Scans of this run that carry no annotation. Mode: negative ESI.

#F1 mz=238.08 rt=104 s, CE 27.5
194.04 100
195.10 4

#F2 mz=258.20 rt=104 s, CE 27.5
99.99 14
125.02 31
130.02 5
139.00 10
167.03 10
196.09 31
214.15 13
215.14 5
240.05 100
241.04 11

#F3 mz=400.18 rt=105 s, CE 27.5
194.04 69
238.00 5
356.05 100
357.20 2

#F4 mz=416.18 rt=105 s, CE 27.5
124.92 100
126.05 4
176.06 7
223.11 12
230.11 24
289.96 27
372.14 6
373.11 34
374.08 21
399.13 24

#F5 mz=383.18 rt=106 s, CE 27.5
128.96 6
133.94 100
135.06 6
175.92 12
188.07 26
220.88 5
248.00 30
249.08 3
282.10 4
364.20 8

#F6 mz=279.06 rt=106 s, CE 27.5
144.06 5
159.91 100
235.16 5
260.99 7

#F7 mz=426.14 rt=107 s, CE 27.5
134.94 100
136.03 5
157.88 15
176.00 5
218.02 7
230.00 20
282.84 6
289.94 55
291.11 5
384.16 11

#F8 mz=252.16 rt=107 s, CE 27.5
88.06 15
118.94 14
134.02 2
146.07 14
162.95 10
180.03 17
207.98 100
209.13 12
234.12 3

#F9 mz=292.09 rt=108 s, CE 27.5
100.96 6
129.99 13
160.95 8
172.10 4
202.05 100
214.16 3
231.99 11
244.08 42
274.08 9

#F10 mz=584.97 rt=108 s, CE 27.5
201.98 18
244.13 6
292.16 100

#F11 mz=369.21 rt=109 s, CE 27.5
169.06 7
181.10 11
199.02 39
201.97 31
243.10 30
249.00 10
261.09 25
271.06 9
279.10 10
351.98 100

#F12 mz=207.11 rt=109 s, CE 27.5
108.97 3
189.94 100

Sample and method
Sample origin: Rattus norvegicus
Mass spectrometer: Thermo Q Exactive Orbitrap
Material: brain tissue
Method: negative mode, reversed phase C18-PFP
Run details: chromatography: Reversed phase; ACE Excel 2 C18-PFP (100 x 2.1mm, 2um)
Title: Cocaine administration and withdrawal
